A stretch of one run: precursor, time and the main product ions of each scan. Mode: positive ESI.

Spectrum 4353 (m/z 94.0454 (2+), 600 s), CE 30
(50.5164,2)
(53.0394,20)
(54.0346,6)
(59.5218,14)
(62.0244,5)
(67.0549,10)
(68.5270,11)
(71.0297,100)
(71.5301,19)
(72.0285,6)
(78.0374,5)
(80.0349,63)
(80.5354,11)
(81.0339,5)
(82.5376,33)
(83.0382,4)
(91.0546,40)
(91.5428,5)
(92.0581,6)
(96.0526,5)
(105.0452,13)
(118.0350,5)

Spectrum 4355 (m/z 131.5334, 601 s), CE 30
(69.0705,3)
(84.0449,2)
(85.0482,5)
(86.0969,100)
(87.0045,14)
(88.0046,9)
(89.0023,2)
(96.0097,4)
(97.0099,14)
(98.0075,3)
(113.9638,2)

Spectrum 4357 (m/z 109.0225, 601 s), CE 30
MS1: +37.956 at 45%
(67.0550,3)
(77.9992,4)
(82.0658,2)
(86.0069,12)
(87.0045,100)
(94.0123,6)
(95.0121,2)
(96.0097,24)

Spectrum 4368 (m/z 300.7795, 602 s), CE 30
(58.0659,100)
(59.0692,4)
(140.1433,53)
(141.1466,5)
(209.1512,2)
(241.0973,4)
(263.7332,13)
(264.2351,4)

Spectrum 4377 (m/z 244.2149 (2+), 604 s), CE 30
(57.0707,10)
(58.0659,100)
(86.0970,4)
(92.6730,10)
(112.0509,14)
(113.0350,19)
(123.1171,6)
(140.1434,60)
(141.1470,7)
(156.0401,2)
(167.1068,2)
(171.1257,6)
(182.0838,3)
(207.6705,51)
(208.1720,13)
(209.1501,3)
(216.1010,7)
(235.1669,7)
(244.2147,28)
(348.2868,30)
(349.2898,7)
(374.3018,19)

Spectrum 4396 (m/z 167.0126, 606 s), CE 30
(84.9602,20)
(102.9706,7)
(103.0545,2)
(120.0810,100)
(120.9809,4)
(121.0843,15)
(126.0551,2)
(131.0493,3)
(142.9670,4)
(149.0233,13)
(149.0600,2)

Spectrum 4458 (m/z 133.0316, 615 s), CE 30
(69.0705,3)
(86.0969,100)
(87.0267,3)
(87.1002,12)
(88.0220,7)
(89.0023,6)
(98.0076,10)

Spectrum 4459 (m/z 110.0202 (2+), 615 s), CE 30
(55.0550,2)
(69.0705,7)
(77.9992,3)
(86.0068,4)
(87.0045,100)
(87.5061,4)
(88.0045,2)
(94.0122,3)
(96.0097,33)
(96.5112,2)
(97.0098,4)
(98.5124,18)
(113.9639,21)
(131.9743,20)
(154.9903,2)

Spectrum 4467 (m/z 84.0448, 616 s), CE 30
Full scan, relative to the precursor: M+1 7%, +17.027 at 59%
(55.0550,1)
(56.0503,18)
(57.0343,1)
(74.0970,1)
(84.0449,100)

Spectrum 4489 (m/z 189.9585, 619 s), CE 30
(121.0285,2)
(149.0232,100)
(150.0266,4)
(167.0339,2)
(189.9587,4)

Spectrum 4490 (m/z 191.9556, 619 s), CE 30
(104.0531,4)
(105.9631,6)
(108.9050,3)
(116.0496,2)
(128.0193,15)
(133.0287,4)
(134.0812,6)
(146.0295,10)
(146.0603,4)
(146.0964,4)
(148.0757,5)
(149.0233,29)
(150.0267,100)
(151.0279,12)
(160.0504,4)
(164.0825,2)
(168.0372,4)
(169.9905,2)
(191.9557,86)

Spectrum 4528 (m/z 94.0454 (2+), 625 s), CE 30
(53.0394,15)
(54.0346,6)
(59.5218,9)
(67.0548,8)
(68.5271,7)
(71.0297,100)
(71.5303,11)
(72.0285,8)
(78.0375,5)
(80.0349,57)
(80.5356,9)
(81.0337,5)
(82.5376,24)
(83.0382,5)
(89.0401,4)
(91.0547,33)
(91.5426,6)
(92.0581,5)
(96.0529,3)
(100.0247,2)
(105.0450,9)
(118.0351,4)

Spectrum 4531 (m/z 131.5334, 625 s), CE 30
(69.0705,3)
(84.0449,3)
(85.0482,6)
(86.0969,100)
(87.0045,16)
(88.0046,12)
(89.0023,3)
(90.0553,2)
(96.0097,4)
(97.0099,17)
(98.0075,5)
(106.0151,3)
(113.9639,3)
(115.9643,2)

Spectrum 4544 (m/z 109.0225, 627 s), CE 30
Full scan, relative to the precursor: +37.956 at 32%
(67.0549,3)
(77.9992,3)
(86.0068,11)
(87.0045,100)
(94.0123,3)
(95.0120,3)
(96.0097,24)

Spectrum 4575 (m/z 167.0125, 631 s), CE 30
(84.9602,17)
(102.9705,5)
(103.0545,2)
(120.0809,100)
(120.9809,3)
(121.0842,14)
(131.0492,3)
(142.9668,4)
(143.9967,2)
(149.0233,12)

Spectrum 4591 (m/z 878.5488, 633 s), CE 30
(440.2152,82)
(441.2192,19)
(458.2246,100)
(475.2898,79)
(485.2780,19)
(603.3844,73)
(604.3846,29)
(632.3434,22)
(644.3144,23)
(664.4189,21)
(687.3536,20)
(745.3688,21)
(750.4556,30)
(751.4554,21)
(755.3564,29)
(785.0679,22)
(790.4333,21)
(809.4229,53)
(810.4215,21)
(822.4851,19)
(862.4632,21)
(876.9329,22)

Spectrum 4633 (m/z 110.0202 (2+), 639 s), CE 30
(55.0550,3)
(69.0705,8)
(77.9990,3)
(86.0068,4)
(87.0045,100)
(87.5060,5)
(88.0045,2)
(94.0123,4)
(96.0097,35)
(97.0099,6)
(98.5123,17)
(113.9639,22)
(131.9742,19)

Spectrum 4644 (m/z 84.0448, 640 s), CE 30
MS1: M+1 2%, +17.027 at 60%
(55.0550,1)
(56.0503,18)
(57.0343,1)
(84.0449,100)

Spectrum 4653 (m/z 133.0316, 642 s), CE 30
(69.0705,4)
(86.0605,2)
(86.0969,100)
(87.0267,3)
(87.1002,12)
(88.0220,7)
(89.0023,10)
(98.0076,16)
(99.0062,3)
(107.0129,3)

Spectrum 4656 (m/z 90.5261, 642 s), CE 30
(70.0657,5)
(72.0449,2)
(72.0814,100)
(73.0847,6)

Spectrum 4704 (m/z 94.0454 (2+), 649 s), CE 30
(53.0394,15)
(53.9982,2)
(54.0346,8)
(59.5218,10)
(67.0549,9)
(68.5270,10)
(71.0297,100)
(71.5301,16)
(72.0284,8)
(78.0374,6)
(80.0348,60)
(80.5357,8)
(81.0335,6)
(82.5376,30)
(83.0379,6)
(91.0546,36)
(91.5427,9)
(92.0580,5)
(94.0454,4)
(100.0247,5)
(105.0449,10)
(118.0350,4)

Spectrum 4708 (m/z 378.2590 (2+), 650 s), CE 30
(57.2283,4)
(83.6635,3)
(87.0807,9)
(89.0601,100)
(92.6727,18)
(102.0678,15)
(104.4717,3)
(131.1064,7)
(133.0859,57)
(160.7195,3)
(162.2709,4)
(163.1207,4)
(177.1120,16)
(179.0896,4)
(184.0731,4)
(208.4090,3)
(221.1374,5)
(224.5752,4)
(370.5374,4)
(423.6104,5)
(532.0511,4)

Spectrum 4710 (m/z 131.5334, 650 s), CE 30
(69.0705,3)
(84.0449,2)
(85.0481,6)
(86.0968,100)
(87.0044,19)
(88.0046,16)
(89.0023,4)
(90.0554,2)
(96.0097,4)
(97.0098,24)
(98.0074,6)
(106.0150,3)
(111.0204,3)
(113.9638,3)
(115.9642,3)

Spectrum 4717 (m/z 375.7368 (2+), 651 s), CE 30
(52.5022,3)
(56.8660,4)
(61.1550,3)
(63.9604,4)
(73.0288,26)
(80.0549,34)
(87.0444,9)
(89.0601,100)
(93.0369,16)
(102.0680,25)
(103.9863,3)
(116.0742,26)
(119.0524,8)
(124.0808,16)
(133.0860,54)
(134.7933,4)
(136.0053,4)
(138.0875,6)
(145.0677,15)
(177.1120,8)
(469.3311,4)
(722.1151,4)

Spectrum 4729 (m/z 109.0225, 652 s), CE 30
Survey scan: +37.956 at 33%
(67.0548,3)
(77.9991,4)
(86.0068,10)
(87.0045,100)
(94.0122,4)
(95.0119,3)
(96.0097,25)

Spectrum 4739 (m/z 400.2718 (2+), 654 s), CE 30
(58.1314,3)
(69.0704,5)
(71.0858,4)
(87.0808,14)
(88.2524,4)
(89.0601,100)
(91.4539,3)
(102.0678,8)
(102.3093,3)
(107.0713,3)
(116.6147,3)
(117.0910,4)
(119.8835,4)
(121.9840,3)
(129.0554,3)
(131.1064,7)
(133.0858,56)
(144.5934,3)
(147.0654,5)
(177.1119,15)
(216.0333,3)
(405.5906,3)

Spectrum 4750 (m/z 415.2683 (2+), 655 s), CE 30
(73.0290,15)
(76.4797,6)
(80.0549,32)
(84.1238,7)
(87.0446,9)
(89.0601,100)
(92.6716,19)
(92.6772,13)
(93.0370,7)
(102.0679,46)
(105.3162,6)
(114.4453,6)
(116.0745,8)
(119.0856,16)
(124.0805,10)
(127.8827,7)
(133.0858,76)
(139.6246,7)
(177.1117,10)
(189.1711,8)
(276.5462,7)
(632.4006,7)

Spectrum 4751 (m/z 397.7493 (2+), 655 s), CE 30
(59.1043,4)
(73.0292,26)
(78.4418,4)
(80.0550,35)
(85.2944,5)
(87.0448,8)
(89.0601,100)
(102.0682,27)
(116.0745,6)
(118.0864,10)
(119.0529,5)
(124.0818,9)
(128.0493,4)
(133.0857,59)
(145.0671,6)
(177.1122,9)
(351.1104,5)
(576.2946,6)
(611.0671,5)
(680.0437,5)
(779.4273,8)

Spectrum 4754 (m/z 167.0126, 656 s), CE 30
(84.9602,18)
(102.9706,5)
(120.0809,100)
(120.9809,3)
(121.0843,15)
(131.0493,3)
(142.9668,4)
(143.9968,2)
(149.0233,10)

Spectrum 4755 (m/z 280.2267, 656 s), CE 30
(57.0706,29)
(58.0740,3)
(149.0232,100)
(150.0265,20)
(167.0337,3)
(219.1740,7)

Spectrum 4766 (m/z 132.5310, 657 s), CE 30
(69.0704,3)
(86.0969,100)
(87.1000,7)
(88.0046,11)
(88.0219,3)
(89.0023,8)
(97.0099,16)
(98.0075,13)
(115.9641,2)

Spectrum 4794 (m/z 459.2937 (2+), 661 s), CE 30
(64.4354,5)
(73.0654,6)
(80.0548,21)
(89.0601,100)
(99.5987,5)
(102.0680,34)
(111.0733,5)
(124.0809,10)
(133.0859,74)
(146.0931,6)
(155.0994,9)
(177.1122,45)
(260.3199,5)
(340.9104,5)
(356.9553,5)
(375.1232,21)
(417.2358,24)
(432.4137,6)
(695.2657,6)
(724.4169,6)
(847.3316,6)

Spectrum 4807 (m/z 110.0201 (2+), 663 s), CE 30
(55.0550,2)
(68.0501,2)
(69.0705,8)
(77.9989,3)
(86.0068,3)
(86.5060,3)
(87.0045,100)
(87.5061,5)
(88.0045,3)
(94.0122,2)
(96.0096,35)
(96.5111,2)
(97.0099,6)
(98.5123,17)
(113.9638,23)
(131.9742,19)

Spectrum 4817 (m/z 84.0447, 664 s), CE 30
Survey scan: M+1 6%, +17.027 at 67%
(55.0551,1)
(56.0502,16)
(59.0499,1)
(84.0448,100)

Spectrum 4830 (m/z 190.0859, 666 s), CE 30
(130.0651,4)
(149.0232,100)
(150.0266,6)

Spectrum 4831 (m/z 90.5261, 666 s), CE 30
(55.0549,2)
(70.0657,5)
(72.0450,3)
(72.0814,100)
(73.0847,5)

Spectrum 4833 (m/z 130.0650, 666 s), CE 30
(84.0448,100)
(84.0812,4)
(85.0481,3)
(87.0044,22)
(96.0096,7)
(113.9638,4)

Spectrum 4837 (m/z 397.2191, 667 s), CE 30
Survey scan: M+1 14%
(52.5517,2)
(103.0839,2)
(192.3288,3)
(239.9714,3)
(397.2184,100)

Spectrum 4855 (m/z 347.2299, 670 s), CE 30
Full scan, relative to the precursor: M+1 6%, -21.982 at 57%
(136.0615,3)
(347.2301,100)

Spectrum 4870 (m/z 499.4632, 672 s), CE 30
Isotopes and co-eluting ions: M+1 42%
(228.2321,12)
(253.2319,12)
(254.2284,100)
(255.2317,8)
(499.4637,7)

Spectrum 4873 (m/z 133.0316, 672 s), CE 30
(69.0705,4)
(86.0969,100)
(87.0266,3)
(87.1001,11)
(88.0219,8)
(89.0023,14)
(98.0075,23)
(99.0062,4)
(107.0127,3)
(112.0179,4)
(117.9598,3)

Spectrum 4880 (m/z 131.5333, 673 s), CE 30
(69.0705,3)
(84.0448,3)
(85.0481,6)
(86.0968,100)
(87.0044,21)
(88.0046,22)
(89.0023,5)
(90.0553,2)
(96.0097,5)
(97.0098,34)
(98.0075,9)
(106.0150,5)
(111.0204,5)
(113.9638,3)
(115.9642,4)

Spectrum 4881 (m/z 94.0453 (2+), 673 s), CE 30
(53.0394,10)
(53.9982,4)
(54.0347,8)
(59.5217,12)
(62.0244,4)
(67.0548,7)
(68.5269,7)
(71.0297,100)
(71.5301,12)
(72.0285,8)
(78.0375,5)
(80.0348,54)
(80.5354,9)
(81.0338,5)
(82.5375,26)
(89.0398,4)
(91.0546,31)
(91.5426,8)
(92.0579,6)
(100.0248,4)
(105.0451,8)
(118.0349,4)

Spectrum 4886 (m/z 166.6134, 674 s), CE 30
(84.9602,13)
(102.9706,3)
(120.0809,100)
(121.0842,10)
(131.0491,3)
(134.0964,3)
(138.0807,36)
(142.9668,5)
(149.0232,7)

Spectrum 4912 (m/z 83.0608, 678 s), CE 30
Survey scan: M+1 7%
(55.0550,13)
(56.0502,100)
(59.0499,5)
(60.0451,3)
(61.0293,3)
(74.0971,3)
(83.0607,36)

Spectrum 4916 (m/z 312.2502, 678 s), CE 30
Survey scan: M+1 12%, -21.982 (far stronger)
(228.1249,1)
(312.2506,100)

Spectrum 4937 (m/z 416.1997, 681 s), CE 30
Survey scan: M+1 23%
(184.0994,55)
(185.1024,5)
(211.1226,16)
(216.0715,28)
(217.0774,2)
(243.0951,3)
(268.1932,100)
(268.2229,2)
(269.1963,14)
(300.1658,4)
(301.1689,4)
(331.0980,44)
(332.1012,7)
(358.1205,5)

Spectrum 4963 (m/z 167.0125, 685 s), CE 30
(84.9602,14)
(102.9705,4)
(120.0809,100)
(120.9809,2)
(121.0843,13)
(126.0550,2)
(127.0503,2)
(131.0494,4)
(142.9668,4)
(149.0232,8)

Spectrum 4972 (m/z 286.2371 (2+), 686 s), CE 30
(57.0707,4)
(58.0659,4)
(62.0608,31)
(81.0704,16)
(88.0763,7)
(102.0916,100)
(103.0951,7)
(123.1169,42)
(128.1071,4)
(131.0491,5)
(145.0493,16)
(183.0288,33)
(206.1023,3)
(244.2638,5)
(270.2791,34)
(271.2817,5)
(286.2380,11)
(388.3054,79)
(389.3085,21)
(510.4138,10)
(511.4183,4)

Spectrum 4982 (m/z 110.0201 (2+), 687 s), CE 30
(55.0550,2)
(68.0501,2)
(69.0705,8)
(72.9376,2)
(77.9989,3)
(82.0657,3)
(86.0066,3)
(86.5059,3)
(87.0045,100)
(87.5060,6)
(88.0046,4)
(94.0123,3)
(96.0096,35)
(96.5116,2)
(97.0099,12)
(98.5124,17)
(113.9638,26)
(131.9742,20)

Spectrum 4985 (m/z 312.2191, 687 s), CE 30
(184.0994,11)
(197.1069,6)
(225.1384,7)
(228.1255,100)
(229.1332,13)
(255.1489,14)
(281.2010,7)

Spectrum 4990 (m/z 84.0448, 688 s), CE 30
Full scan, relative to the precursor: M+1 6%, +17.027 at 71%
(55.0550,1)
(56.0503,18)
(57.0342,1)
(84.0449,100)

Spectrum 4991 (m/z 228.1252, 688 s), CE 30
(57.0707,2)
(95.0862,5)
(116.9522,5)
(118.9674,5)
(119.9753,15)
(123.9457,7)
(128.9507,8)
(134.9623,8)
(141.9835,4)
(146.9613,14)
(153.9564,2)
(155.9742,2)
(163.9403,17)
(163.9645,17)
(181.9507,39)
(181.9759,6)
(184.0994,12)
(186.9568,7)
(197.1073,100)
(198.1109,6)
(204.9671,6)
(228.1248,55)

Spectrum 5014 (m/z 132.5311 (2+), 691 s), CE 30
(69.0705,3)
(86.0969,100)
(87.1002,7)
(88.0046,18)
(88.0220,3)
(89.0023,14)
(97.0098,27)
(98.0075,21)
(99.5125,17)
(100.5102,13)
(106.0150,3)
(107.0126,4)
(108.5177,7)
(109.5154,6)
(111.0205,3)
(112.0180,2)
(115.9643,4)
(117.9595,3)
(135.9700,2)

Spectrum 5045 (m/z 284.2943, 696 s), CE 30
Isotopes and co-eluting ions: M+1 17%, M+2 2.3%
(116.1069,1)
(284.2946,100)

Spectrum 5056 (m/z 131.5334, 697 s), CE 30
(69.0705,3)
(78.9993,2)
(84.0448,3)
(85.0481,7)
(86.0606,2)
(86.0969,100)
(87.0044,20)
(88.0046,39)
(89.0023,9)
(96.0097,5)
(97.0098,55)
(98.0075,14)
(100.0148,2)
(106.0150,8)
(111.0203,7)
(113.9638,3)
(115.9642,8)
(116.9721,2)

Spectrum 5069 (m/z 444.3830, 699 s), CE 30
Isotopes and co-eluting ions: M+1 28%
(426.3723,1)
(444.3836,100)

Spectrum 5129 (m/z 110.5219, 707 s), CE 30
(55.0551,6)
(68.0501,4)
(69.0705,28)
(72.9376,3)
(77.9992,2)
(82.0653,3)
(83.0610,3)
(87.0045,100)
(88.0047,18)
(96.0097,39)
(97.0099,33)
(106.0151,8)

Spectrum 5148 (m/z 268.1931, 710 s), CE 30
(184.0993,100)
(185.1071,41)
(211.1228,27)
(212.1260,3)
(253.1695,3)
(268.1929,11)

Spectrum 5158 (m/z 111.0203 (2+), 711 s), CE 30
(55.0550,14)
(68.0501,7)
(69.0705,46)
(83.0608,4)
(87.0045,100)
(87.5062,7)
(88.0047,28)
(88.5035,20)
(89.0023,6)
(96.0096,34)
(97.0099,57)
(97.5083,5)
(98.0073,10)
(98.5123,18)
(99.5126,8)
(105.0149,4)
(106.0150,12)
(108.5177,6)
(113.9639,30)
(115.9644,10)
(131.9742,20)
(133.9745,7)

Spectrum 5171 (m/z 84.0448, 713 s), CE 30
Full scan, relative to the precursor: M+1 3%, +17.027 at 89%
(56.0503,18)
(57.0342,1)
(84.0449,100)

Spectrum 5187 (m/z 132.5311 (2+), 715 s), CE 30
(69.0704,3)
(86.0968,100)
(87.1000,7)
(88.0046,30)
(89.0023,24)
(97.0098,58)
(97.5121,4)
(98.0075,47)
(98.5088,3)
(99.0061,3)
(99.5125,30)
(100.5101,22)
(106.0150,12)
(107.0127,9)
(108.5177,16)
(109.5154,15)
(111.0203,4)
(112.0181,5)
(115.9643,8)
(117.9596,5)
(135.9700,5)
(138.9801,4)

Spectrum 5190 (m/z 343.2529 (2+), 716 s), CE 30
(57.0707,7)
(71.0860,6)
(81.0704,11)
(84.0813,8)
(88.0759,8)
(115.0385,8)
(122.4824,7)
(123.1170,29)
(159.0651,23)
(202.1065,7)
(216.1229,33)
(236.1927,100)
(236.6952,28)
(270.2788,34)
(275.1410,6)
(289.1759,8)
(301.1415,76)
(302.1441,63)
(302.1736,24)
(388.3026,43)
(389.3089,7)
(454.3033,7)

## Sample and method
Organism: Mus musculus
Mass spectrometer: Thermo Q Exactive Orbitrap
This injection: material: kidney; strain: C57BL/6; time: day 21 after surgery; method: positive mode; treatment: unilateral ischemia-reperfusion (UIR); surgery: UIR
Title: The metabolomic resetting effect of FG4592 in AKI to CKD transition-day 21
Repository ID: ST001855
